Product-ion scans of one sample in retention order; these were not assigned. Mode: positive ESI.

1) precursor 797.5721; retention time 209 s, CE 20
89.063; I=100
101.099; I=27
103.078; I=67
133.090; I=83
147.106; I=37
191.133; I=28
333.153; I=72

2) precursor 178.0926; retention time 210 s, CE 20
100.079; I=100
101.083; I=6
114.095; I=6

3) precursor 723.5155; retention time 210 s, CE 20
89.063; I=96
101.063; I=19
103.078; I=48
133.090; I=36
147.106; I=29
152.075; I=20
177.117; I=20
191.132; I=22
249.058; I=28
333.151; I=100

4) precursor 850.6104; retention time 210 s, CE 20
89.063; I=36
103.079; I=44
133.091; I=29
147.106; I=26
185.133; I=28
333.153; I=21
575.512; I=100
576.517; I=31
577.526; I=34

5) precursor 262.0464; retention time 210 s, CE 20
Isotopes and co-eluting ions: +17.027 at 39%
108.049; I=100
152.077; I=37
182.087; I=76
232.033; I=31

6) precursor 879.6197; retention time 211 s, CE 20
89.062; I=40
103.080; I=32
147.107; I=28
333.154; I=24
599.507; I=30
600.510; I=25
601.526; I=54
603.541; I=100
604.548; I=49
605.558; I=30
863.581; I=20

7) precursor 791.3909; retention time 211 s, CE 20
89.063; I=56
101.100; I=15
103.079; I=43
133.090; I=33
147.106; I=22
159.142; I=17
177.117; I=21
191.134; I=15
249.059; I=63
266.087; I=100
333.151; I=95
334.154; I=28
417.153; I=22
430.138; I=16
447.163; I=27
497.112; I=29
514.136; I=15
527.120; I=28
544.146; I=20

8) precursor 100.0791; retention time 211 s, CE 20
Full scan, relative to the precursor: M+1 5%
72.048; I=1
72.084; I=2
82.068; I=3
83.053; I=1
100.079; I=100

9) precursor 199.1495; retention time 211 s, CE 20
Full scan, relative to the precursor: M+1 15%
100.079; I=100
101.083; I=5

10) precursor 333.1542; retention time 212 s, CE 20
85.068; I=4
96.048; I=9
100.079; I=46
101.026; I=5
122.064; I=3
136.080; I=14
138.059; I=8
148.080; I=6
162.096; I=8
174.096; I=20
188.075; I=6
188.112; I=4
190.091; I=15
191.086; I=11
198.082; I=4
212.098; I=4
215.123; I=10
216.107; I=12
231.118; I=12
232.124; I=5
233.133; I=6
243.120; I=5
269.136; I=6
287.145; I=4
291.140; I=6
315.140; I=20
316.142; I=5
333.151; I=100

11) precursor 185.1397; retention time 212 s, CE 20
70.068; I=4
98.063; I=43
100.079; I=10
125.111; I=12
126.095; I=100
127.099; I=9
143.122; I=11

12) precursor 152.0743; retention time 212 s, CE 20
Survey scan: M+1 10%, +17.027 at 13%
65.041; I=30
89.063; I=18
109.079; I=22
110.064; I=100
152.075; I=50

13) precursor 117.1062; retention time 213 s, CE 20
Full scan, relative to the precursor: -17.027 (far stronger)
72.084; I=100

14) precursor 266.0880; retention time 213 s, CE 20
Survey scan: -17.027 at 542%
110.064; I=12
152.075; I=100
153.078; I=10
232.033; I=76
233.036; I=10

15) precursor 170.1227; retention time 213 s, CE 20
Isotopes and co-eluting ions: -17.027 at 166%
89.063; I=100
100.079; I=41
153.096; I=39

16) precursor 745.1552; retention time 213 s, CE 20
89.063; I=76
103.079; I=33
133.090; I=43
147.106; I=31
177.117; I=20
191.131; I=31
249.060; I=41
266.087; I=39
333.151; I=100
334.153; I=30
497.111; I=21

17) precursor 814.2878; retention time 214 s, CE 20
89.063; I=34
103.079; I=15
133.090; I=28
147.106; I=15
191.132; I=18
333.151; I=33
583.266; I=100
584.272; I=30
585.273; I=16

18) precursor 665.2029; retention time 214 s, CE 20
89.062; I=38
103.079; I=17
133.090; I=31
147.106; I=15
249.059; I=15
333.150; I=100
334.154; I=15

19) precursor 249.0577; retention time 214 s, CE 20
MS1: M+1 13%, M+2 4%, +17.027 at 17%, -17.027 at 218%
110.064; I=38
152.075; I=100
153.078; I=10
232.033; I=49
233.036; I=6

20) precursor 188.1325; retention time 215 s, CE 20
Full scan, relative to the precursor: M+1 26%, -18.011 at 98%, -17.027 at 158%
98.064; I=39
99.068; I=27
100.080; I=21
101.083; I=22
126.096; I=52
127.099; I=100
130.070; I=24
144.127; I=15

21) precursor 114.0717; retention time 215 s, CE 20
70.068; I=93
114.070; I=100

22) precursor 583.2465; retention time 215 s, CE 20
100.079; I=5
253.102; I=7
295.113; I=32
296.117; I=5
297.129; I=17
333.151; I=100
334.154; I=24
522.237; I=4
537.256; I=8
581.251; I=58

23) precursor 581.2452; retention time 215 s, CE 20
100.079; I=8
253.102; I=8
295.114; I=28
296.119; I=6
297.129; I=11
333.151; I=100
334.154; I=21
522.233; I=5
523.235; I=4
537.260; I=8
538.261; I=4
581.250; I=57

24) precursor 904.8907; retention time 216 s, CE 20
89.063; I=13
249.059; I=11
625.527; I=18
627.542; I=100
628.545; I=40
629.549; I=20
887.584; I=15
888.572; I=9

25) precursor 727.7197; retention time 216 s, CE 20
89.063; I=98
101.099; I=34
103.079; I=52
133.090; I=42
147.106; I=40
177.117; I=38
249.060; I=34
333.150; I=100
334.157; I=40

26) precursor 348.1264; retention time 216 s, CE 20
100.079; I=100
101.083; I=5
232.033; I=7

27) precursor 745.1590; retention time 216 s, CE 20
89.063; I=100
103.080; I=44
133.091; I=49
147.107; I=26
177.116; I=21
249.062; I=35
266.087; I=35
333.152; I=66
334.153; I=24
417.153; I=20
497.105; I=19

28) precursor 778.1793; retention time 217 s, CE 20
87.083; I=32
89.062; I=86
103.079; I=57
133.090; I=93
147.106; I=55
177.118; I=30
191.131; I=35
232.031; I=36
249.059; I=100
266.086; I=74
417.152; I=31

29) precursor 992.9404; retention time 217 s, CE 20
333.151; I=100
497.110; I=67
514.130; I=45
583.266; I=36
762.183; I=44

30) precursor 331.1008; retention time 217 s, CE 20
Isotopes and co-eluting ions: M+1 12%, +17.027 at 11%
96.048; I=9
100.079; I=100
101.027; I=5
101.083; I=6
136.080; I=12
138.059; I=7
146.101; I=4
148.080; I=8
156.070; I=4
162.095; I=9
174.095; I=19
188.076; I=6
188.112; I=4
190.091; I=12
191.087; I=12
215.122; I=11
216.107; I=15
217.107; I=4
231.116; I=9
232.124; I=4
233.132; I=5
243.119; I=5
269.133; I=6
287.147; I=5
291.140; I=6
315.139; I=19

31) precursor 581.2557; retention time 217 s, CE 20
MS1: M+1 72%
100.078; I=5
253.103; I=8
295.115; I=37
296.119; I=9
297.130; I=12
333.151; I=100
334.153; I=17
335.155; I=4
522.239; I=6
537.262; I=8
538.264; I=6
581.249; I=70

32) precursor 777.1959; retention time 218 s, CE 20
73.069; I=25
89.063; I=91
103.079; I=44
115.116; I=25
133.090; I=65
147.106; I=49
177.117; I=24
191.133; I=36
205.149; I=21
249.058; I=100
266.087; I=66
333.150; I=21
417.148; I=25
497.107; I=46

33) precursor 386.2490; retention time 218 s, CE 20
89.063; I=99
103.042; I=100
152.074; I=68
369.218; I=73

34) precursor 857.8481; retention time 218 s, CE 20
89.063; I=100
103.080; I=49
133.089; I=86
147.107; I=69
249.058; I=51
333.150; I=77

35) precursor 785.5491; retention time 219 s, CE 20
89.063; I=100
103.079; I=65
133.090; I=72
147.106; I=52
191.134; I=45
232.031; I=28
249.059; I=32

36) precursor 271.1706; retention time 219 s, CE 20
84.048; I=50
100.080; I=77
130.053; I=100

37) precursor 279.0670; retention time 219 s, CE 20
108.048; I=100
140.074; I=19
168.070; I=12
182.086; I=97
183.088; I=10
248.029; I=17
262.044; I=72
263.049; I=10

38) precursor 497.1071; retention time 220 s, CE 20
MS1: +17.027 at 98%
152.076; I=21
232.032; I=90
249.060; I=100
266.084; I=25

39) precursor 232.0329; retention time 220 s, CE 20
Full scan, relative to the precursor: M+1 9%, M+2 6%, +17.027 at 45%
110.064; I=42
152.075; I=100
153.079; I=8
232.033; I=9

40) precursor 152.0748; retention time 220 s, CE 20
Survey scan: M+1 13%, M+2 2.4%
65.041; I=21
82.068; I=5
92.053; I=11
93.037; I=11
109.056; I=5
109.080; I=12
110.064; I=100
111.067; I=6
128.076; I=5
152.075; I=45

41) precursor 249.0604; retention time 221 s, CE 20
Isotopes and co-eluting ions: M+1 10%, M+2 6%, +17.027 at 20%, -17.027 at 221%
100.079; I=11
110.064; I=35
152.075; I=100
153.078; I=9
232.033; I=44
233.036; I=4

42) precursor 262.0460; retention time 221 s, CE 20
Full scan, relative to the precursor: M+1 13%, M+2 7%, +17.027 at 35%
108.048; I=100
140.076; I=18
152.074; I=28
168.072; I=14
182.087; I=83
232.033; I=24
262.044; I=17

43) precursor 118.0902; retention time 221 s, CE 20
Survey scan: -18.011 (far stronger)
72.083; I=100

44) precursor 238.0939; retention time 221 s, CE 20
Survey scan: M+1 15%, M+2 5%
86.009; I=16
86.994; I=10
88.042; I=40
107.089; I=39
119.090; I=19
134.101; I=100
135.105; I=11
145.094; I=23
146.099; I=11
192.088; I=24
238.095; I=84

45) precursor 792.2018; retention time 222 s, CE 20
89.063; I=42
101.099; I=12
103.079; I=25
133.090; I=25
145.127; I=12
147.106; I=26
191.133; I=16
232.034; I=15
249.059; I=86
266.086; I=100
279.070; I=20
296.099; I=20
333.151; I=46
400.125; I=12
413.111; I=14
417.152; I=22
430.136; I=31
431.139; I=11
447.161; I=42
497.112; I=39
514.137; I=27
527.120; I=53
544.148; I=25

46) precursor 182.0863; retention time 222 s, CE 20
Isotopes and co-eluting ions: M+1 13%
96.048; I=7
98.063; I=40
100.079; I=29
108.048; I=26
124.043; I=8
125.111; I=11
126.095; I=100
139.068; I=8
143.122; I=15

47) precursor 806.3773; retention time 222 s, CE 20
85.067; I=22
89.063; I=100
101.099; I=24
103.080; I=65
133.090; I=80
147.106; I=33
177.116; I=29
191.133; I=25

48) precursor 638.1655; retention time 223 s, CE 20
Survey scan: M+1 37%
89.063; I=32
103.079; I=22
133.091; I=18
152.075; I=68
232.032; I=100
249.059; I=93
266.087; I=47
357.287; I=33
497.110; I=20
544.375; I=39

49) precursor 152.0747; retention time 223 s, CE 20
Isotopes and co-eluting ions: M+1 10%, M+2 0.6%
65.041; I=8
92.053; I=5
93.037; I=8
110.064; I=100
111.067; I=6
152.075; I=55

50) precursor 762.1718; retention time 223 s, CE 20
87.047; I=6
87.083; I=6
89.063; I=21
103.079; I=12
117.093; I=5
133.091; I=17
145.126; I=5
147.105; I=14
152.075; I=8
177.118; I=7
191.133; I=6
232.033; I=20
249.059; I=79
250.062; I=10
266.086; I=100
267.088; I=12
268.083; I=6
383.095; I=8
400.124; I=25
401.126; I=6
417.150; I=45
418.156; I=10
497.109; I=76
498.110; I=18
499.107; I=11
514.136; I=38
515.140; I=9
762.181; I=9

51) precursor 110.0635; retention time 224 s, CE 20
65.042; I=73
93.037; I=65
110.064; I=100

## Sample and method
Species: Homo sapiens
MS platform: Bruker Impact II QqTOF
Preparation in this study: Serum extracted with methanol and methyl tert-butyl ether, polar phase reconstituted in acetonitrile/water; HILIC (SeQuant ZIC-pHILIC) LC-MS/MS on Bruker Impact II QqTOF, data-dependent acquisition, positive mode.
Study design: Serum metabolomics of adults with NAFLD-related cirrhosis, grouped as compensated or decompensated at baseline. The study asks whether serum metabolic signatures support gut microbial signatures of hepatic decompensation.
Material: serum
Method: HILIC; SeQuant ZIC-pHILIC Column; Bruker Impact II QqTOF
Clinical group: compensated NAFLD-related cirrhosis
Run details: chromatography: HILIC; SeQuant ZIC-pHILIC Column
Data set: Cirrhosis-related metabolomics study
